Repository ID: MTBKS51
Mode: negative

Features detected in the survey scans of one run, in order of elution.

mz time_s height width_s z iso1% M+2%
1001.307 361 2.2e1 3 - - -
290.990 361 2.0e1 5 - - -
494.900 361 1.3e1 4 - - -
477.496 362 7.0e1 6 - - -
532.035 362 6.3e1 4 - - -
248.852 362 4.5e1 5 - - -
520.092 362 2.2e1 5 - - -
722.961 362 2.0e1 6 - - -
701.999 362 1.4e1 4 - - -
578.041 362 7.1e1 5 1 34 -
1022.148 362 6.8e1 5 - - -
428.109 362 5.8e1 7 1 21 -
481.125 362 5.6e1 5 - - -
474.093 362 5.5e1 4 - - -
371.118 362 4.6e1 6 - - -
341.111 362 3.5e1 5 - - -
1024.151 362 3.3e1 4 - - -
183.017 362 1.5e1 6 - - -
519.087 362 1.2e1 4 - - -
496.109 363 6.2e1 3 - - -
571.041 363 4.8e1 5 - - -
1017.181 363 3.3e1 3 - - -
1014.278 363 2.4e1 4 - - -
628.007 363 2.2e1 6 - - -
587.060 363 1.6e1 4 - - -
522.346 363 1.4e1 5 - - -
184.872 363 1.1e1 4 - - -
692.975 363 2.4e1 6 - - -
598.024 363 2.1e1 4 - - -
462.101 363 1.7e1 4 - - -
534.045 364 3.6e1 4 - - -
580.033 364 2.1e1 4 - - -
972.231 364 1.3e1 4 - - -
495.109 364 7.4e1 5 - - -
549.047 364 2.5e1 3 - - -
593.036 364 1.8e1 8 - - -
196.891 364 1.1e1 3 - - -
589.026 364 8.0e0 5 - - -
430.126 365 5.8e1 6 - - -
805.340 365 5.1e1 6 - - -
448.076 367 1.6e1 5 - - -
190.878 367 1.2e1 4 - - -
218.869 367 1.0e1 12 - - -
223.068 367 8.8e0 4 - - -
206.982 368 2.1e1 7 - - -
100.931 368 1.5e1 4 - - -
225.118 368 2.3e1 5 - - -
803.301 368 1.6e1 5 - - -
172.872 368 6.1e0 4 - - -
822.320 369 2.2e1 5 - - -
262.861 369 9.1e0 4 - - -
503.331 370 8.1e0 3 - - -
521.338 370 4.2e1 7 - - -
183.022 370 1.4e1 6 - - -
144.927 370 1.1e1 10 - - -
178.979 370 1.0e1 8 - - -
522.355 370 9.1e0 4 - - -
174.889 370 6.6e0 4 - - -
906.254 370 6.1e0 4 - - -
641.115 371 1.5e1 6 - - -
389.129 372 2.9e1 6 - - -
889.190 372 2.3e1 5 - - -
117.933 372 1.9e1 5 - - -
427.159 372 1.2e1 5 - - -
114.941 372 1.1e1 5 - - -
905.249 372 1.0e1 3 - - -
837.322 372 2.3e1 4 - - -
101.942 372 1.1e1 6 - - -
761.338 373 6.1e0 3 - - -
100.934 373 1.9e1 12 - - -
118.932 373 6.1e0 4 - - -
146.941 374 1.8e1 11 - - -
206.975 375 2.4e1 3 - - -
677.112 375 1.6e1 4 - - -
118.994 375 7.1e0 3 - - -
117.930 376 1.8e1 3 - - -
178.984 376 1.6e1 12 - - -
469.187 377 1.7e1 3 - - -
223.065 377 1.3e1 5 - - -
176.857 377 7.1e0 7 - - -
173.871 377 1.7e1 3 - - -
102.951 378 3.1e1 24 - - -
134.994 378 1.5e1 7 - - -
592.173 378 4.6e1 6 - - -
162.988 378 1.5e1 17 - - -
493.108 379 2.4e1 5 - - -
643.121 379 1.5e1 3 - - -
101.940 379 1.1e1 8 - - -
114.935 379 8.1e0 4 - - -
161.901 379 5.1e0 4 - - -
803.319 380 4.5e1 4 - - -
596.118 380 1.5e1 4 - - -
118.998 380 1.2e1 7 - - -
739.255 380 8.1e0 3 - - -
597.130 380 8.0e0 4 - - -
604.333 380 6.1e0 6 - - -
641.123 380 5.9e1 8 - - -
612.140 380 2.2e1 4 - - -
174.884 381 1.3e1 15 - - -
631.287 381 1.2e1 3 - - -
352.877 382 6.1e0 4 - - -
644.092 382 5.1e0 3 - - -
179.113 382 3.6e1 2 - - -
520.315 382 2.6e1 3 - - -
804.325 382 1.9e1 4 - - -
712.052 382 1.6e1 3 - - -
1084.427 382 8.1e0 5 - - -
438.030 383 3.2e1 3 - - -
707.248 383 1.3e1 4 - - -
162.984 383 1.3e1 6 - - -
554.111 383 9.8e0 4 - - -
677.134 383 1.1e1 4 - - -
117.931 384 1.8e1 7 - - -
851.323 384 1.2e1 3 - - -
501.301 384 1.0e1 3 - - -
565.344 384 8.1e0 5 - - -
509.969 384 6.1e0 6 - - -
135.122 385 7.8e0 3 - - -
125.932 385 6.1e0 6 - - -
605.361 385 2.7e1 5 - - -
144.928 385 1.1e1 6 - - -
662.270 385 7.1e0 6 - - -
617.272 386 2.9e1 7 - - -
438.034 386 2.0e1 2 - - -
146.945 386 1.8e1 4 - - -
603.347 386 1.6e1 6 - - -
103.924 386 1.8e1 13 - - -
629.271 386 1.4e1 3 - - -
678.283 386 6.1e0 5 - - -
160.900 387 8.1e0 5 - - -
521.353 387 7.1e0 5 - - -
519.319 388 3.3e1 4 - - -
178.979 388 1.5e1 7 - - -
162.986 388 1.4e1 5 - - -
262.867 388 1.0e1 3 - - -
545.325 388 1.4e1 9 - - -
218.877 388 1.0e1 4 - - -
145.936 389 1.5e1 16 - - -
677.136 389 1.0e1 4 - - -
112.991 389 6.1e0 5 - - -
623.207 390 6.6e1 8 - - -
118.997 390 1.1e1 3 - - -
134.896 390 8.6e0 4 - - -
805.323 391 1.4e1 4 - - -
478.125 391 6.9e1 3 - - -
174.884 391 1.3e1 6 - - -
134.993 391 1.2e1 6 - - -
151.928 391 5.1e0 3 - - -
206.981 393 2.6e1 6 - - -
492.118 393 2.7e1 6 - - -
480.121 393 1.1e1 5 - - -
789.266 394 3.9e1 4 - - -
661.273 394 6.1e0 5 - - -
125.882 395 8.1e0 6 - - -
659.251 395 5.1e0 4 - - -
603.342 395 2.7e1 11 - - -
471.199 395 2.6e1 7 - - -
125.935 395 6.6e0 5 - - -
471.192 396 2.7e1 5 - - -
923.360 396 6.1e0 4 - - -
225.120 397 1.2e1 5 - - -
118.936 397 8.1e0 6 - - -
117.933 397 1.9e1 15 - - -
604.340 397 1.3e1 6 - - -
179.113 397 1.1e1 4 - - -
119.000 398 8.1e0 6 - - -
152.903 398 6.1e0 4 - - -
178.986 398 1.2e1 5 - - -
602.300 398 7.1e0 6 - - -
183.020 399 1.9e1 6 - - -
647.274 399 1.5e1 6 - - -
144.926 399 1.3e1 5 - - -
134.990 399 1.3e1 8 - - -
112.987 400 1.1e1 4 - - -
125.877 401 1.0e1 6 - - -
661.273 402 1.7e1 4 - - -
749.393 402 6.1e0 4 - - -
114.936 402 1.8e1 4 - - -
444.140 403 2.8e1 5 - - -
145.935 403 1.6e1 15 - - -
144.924 403 1.5e1 5 - - -
218.869 403 1.0e1 4 - - -
506.120 404 4.4e1 8 - - -
534.072 404 2.8e1 5 - - -
490.127 404 1.9e1 4 1 32 -
272.804 404 5.5e0 3 - - -
134.897 405 6.7e0 9 - - -
646.282 405 1.0e1 5 - - -
173.872 406 1.6e1 6 - - -
545.334 406 1.2e1 3 - - -
535.091 406 1.7e1 5 - - -
603.338 407 2.7e1 3 - - -
125.930 407 1.0e1 4 - - -
535.066 407 1.1e1 5 - - -
101.943 407 1.1e1 3 - - -
850.282 407 6.1e0 4 - - -
146.945 408 1.7e1 6 - - -
561.336 408 1.5e1 4 - - -
206.975 408 2.8e1 9 - - -
446.159 409 9.1e0 4 - - -
133.016 409 6.1e0 4 - - -
444.140 409 6.1e1 7 - - -
146.941 409 2.5e1 7 - - -
545.329 409 9.9e0 4 - - -
173.877 410 2.2e1 8 - - -
135.903 411 8.1e0 6 - - -
445.151 411 1.5e1 4 - - -
162.986 412 2.1e1 5 - - -
479.259 412 2.6e1 5 - - -
127.943 413 7.1e0 5 - - -
118.997 413 1.0e1 14 - - -
125.928 414 1.1e1 6 - - -
218.873 414 9.1e0 5 - - -
190.927 415 1.3e1 4 - - -
751.433 415 9.1e0 4 - - -
134.900 415 9.1e0 2 - - -
677.131 415 7.1e0 6 - - -
117.932 415 2.0e1 10 - - -
125.932 417 1.1e1 9 - - -
102.952 418 3.8e1 16 - - -
469.785 418 1.1e1 10 - - -
262.861 419 1.0e1 5 - - -
183.015 419 1.0e1 4 - - -
206.980 420 2.4e1 6 - - -
643.295 420 6.7e0 4 - - -
117.929 421 2.0e1 6 - - -
178.980 421 1.2e1 4 - - -
352.871 422 1.0e1 3 - - -
118.998 422 9.0e0 6 - - -
134.895 423 1.3e1 4 - - -
103.919 424 2.1e1 3 - - -
125.877 424 7.5e0 8 - - -
146.935 425 1.7e1 5 - - -
100.936 425 2.9e1 39 - - -
123.909 425 7.1e0 4 - - -
206.978 426 2.8e1 11 - - -
173.878 426 1.3e1 5 - - -
162.989 427 1.3e1 5 - - -
183.019 427 1.2e1 4 - - -
137.012 427 4.7e1 19 - - -
154.944 428 6.1e0 6 - - -
218.874 428 1.3e1 8 - - -
127.869 428 7.0e0 6 - - -
262.862 429 1.0e1 4 - - -
118.932 429 7.1e0 5 - - -
210.948 429 6.1e0 3 - - -
119.923 429 6.1e0 6 - - -
178.852 430 7.1e0 4 - - -
100.934 431 2.4e1 3 - - -
125.877 431 1.0e1 6 - - -
613.279 432 1.1e1 6 - - -
545.258 432 7.1e0 2 - - -
215.875 432 5.1e0 4 - - -
206.979 433 3.1e1 8 - - -
677.132 434 6.1e0 4 - - -
103.923 436 1.7e1 11 - - -
159.902 436 5.1e0 6 - - -
352.856 437 8.1e0 7 - - -
180.978 437 6.1e0 4 - - -
117.928 437 1.6e1 5 - - -
101.937 437 1.0e1 9 - - -
187.854 438 9.1e0 3 - - -
183.021 439 1.4e1 4 - - -
242.180 439 3.4e1 10 - - -
127.937 439 5.6e0 5 - - -
178.983 440 1.5e1 5 - - -
134.995 440 1.4e1 7 - - -
134.891 440 8.1e0 3 - - -
114.934 440 8.1e0 3 - - -
123.904 441 6.4e0 4 - - -
144.929 441 2.4e1 7 - - -
134.988 441 1.5e1 12 - - -
165.911 441 8.1e0 7 - - -
135.902 442 8.1e0 4 - - -
605.365 442 1.4e1 4 - - -
104.930 442 5.1e0 5 - - -
125.934 443 1.8e1 7 - - -
145.935 443 1.8e1 3 - - -
352.850 443 9.8e0 3 - - -
134.991 443 1.3e1 6 - - -
135.907 443 8.1e0 4 - - -
100.938 444 2.5e1 4 - - -
263.872 444 7.1e0 4 - - -
146.943 446 2.7e1 5 - - -
117.934 446 2.9e1 9 - - -
112.990 446 8.1e0 4 - - -
171.933 446 6.1e0 6 - - -
114.934 447 9.9e0 5 - - -
178.985 447 1.6e1 5 - - -
590.361 448 8.1e0 6 - - -
123.907 448 5.1e0 4 - - -
103.923 448 2.0e1 24 - - -
174.873 448 1.3e1 5 - - -
134.896 448 9.6e0 3 - - -
118.995 449 1.0e1 6 - - -
242.183 449 2.0e1 6 - - -
921.353 450 7.1e0 5 - - -
134.901 450 9.1e0 3 - - -
190.936 451 8.1e0 6 - - -
457.809 451 7.1e0 4 - - -
162.986 451 2.5e1 23 - - -
183.020 451 1.9e1 11 - - -
476.105 451 1.4e1 7 - - -
125.875 452 9.1e0 9 - - -
217.859 452 7.7e0 6 - - -
147.894 452 6.1e0 6 - - -
102.951 453 3.7e1 93 - - -
134.991 453 1.6e1 5 - - -
178.980 453 1.1e1 4 - - -
162.992 454 2.2e1 8 - - -
128.932 454 7.1e0 2 - - -
689.344 455 1.1e1 6 - - -
123.909 455 6.1e0 3 - - -
173.876 456 1.6e1 6 - - -
589.361 456 1.1e1 5 - - -
187.856 457 1.0e1 5 - - -
555.271 457 8.1e0 6 - - -
215.870 457 5.3e0 5 - - -
165.905 458 1.2e1 6 - - -
735.366 458 5.9e0 4 - - -
206.978 459 3.0e1 10 - - -
352.865 459 1.1e1 6 - - -
670.351 459 6.1e0 3 - - -
217.868 459 1.4e1 8 - - -
118.996 459 1.1e1 4 - - -
174.880 460 2.1e1 9 - - -
112.989 460 8.1e0 6 - - -
134.990 460 1.4e1 3 - - -
125.874 460 1.0e1 3 - - -
114.934 460 8.1e0 4 - - -
162.930 460 5.1e0 5 - - -
125.932 461 1.5e1 6 - - -
101.941 461 1.4e1 12 - - -
118.934 461 1.0e1 5 - - -
707.311 461 6.1e0 4 - - -
101.947 462 1.2e1 6 - - -
134.896 462 7.1e0 3 - - -
145.933 463 2.4e1 19 - - -
218.875 463 1.1e1 5 - - -
178.982 464 1.4e1 5 - - -
175.879 464 6.1e0 5 - - -
134.991 464 1.6e1 11 - - -
118.998 465 8.1e0 5 - - -
100.935 466 3.5e1 44 - - -
172.872 466 1.1e1 5 - - -
492.105 466 6.1e0 5 - - -
215.870 467 9.1e0 4 - - -
218.878 468 1.6e1 6 - - -
118.929 468 7.1e0 3 - - -
117.933 469 2.6e1 17 - - -
183.018 469 2.0e1 7 - - -
125.933 469 1.6e1 9 - - -
135.905 469 7.2e0 4 - - -
104.932 470 7.1e0 5 - - -
162.990 470 1.4e1 7 - - -
272.797 470 8.1e0 5 - - -
187.853 471 1.0e1 6 - - -
562.110 472 1.5e1 5 - - -
117.929 473 2.5e1 4 - - -
114.936 473 1.1e1 12 - - -
112.987 473 7.4e0 6 - - -
172.871 474 7.1e0 5 - - -
127.947 474 6.1e0 4 - - -
145.931 475 2.0e1 7 - - -
476.106 475 6.1e0 4 - - -
262.869 476 1.3e1 5 - - -
146.941 476 2.5e1 14 - - -
178.983 477 1.3e1 7 - - -
134.897 477 1.1e1 8 - - -
112.992 477 8.1e0 5 - - -
263.877 477 7.1e0 3 - - -
352.859 478 7.1e0 7 - - -
114.941 479 1.3e1 5 - - -
199.853 479 1.0e1 5 - - -
127.871 479 6.8e0 6 - - -
146.945 479 1.9e1 6 - - -
183.019 479 1.4e1 2 - - -
563.113 480 4.9e1 11 - - -
562.107 480 6.4e1 5 - - -
679.035 481 9.1e0 4 - - -
118.998 481 7.1e0 4 - - -
217.865 482 1.0e1 5 - - -
144.927 483 2.5e1 6 - - -
171.934 483 7.1e0 6 - - -
137.012 483 4.6e1 55 - - -
103.926 484 1.6e1 4 - - -
172.864 484 9.2e0 8 - - -
117.932 484 3.2e1 24 - - -
127.873 484 5.1e0 4 - - -
118.992 486 1.1e1 5 - - -
165.914 486 6.1e0 6 - - -
144.926 487 2.4e1 9 - - -
103.922 487 1.7e1 8 - - -
154.943 487 7.1e0 7 - - -
173.930 487 7.1e0 4 - - -
262.864 487 1.5e1 6 - - -
187.859 487 8.1e0 5 - - -
115.924 488 5.9e1 86 - - -
110.948 488 7.1e0 5 - - -
146.901 489 5.6e0 4 - - -
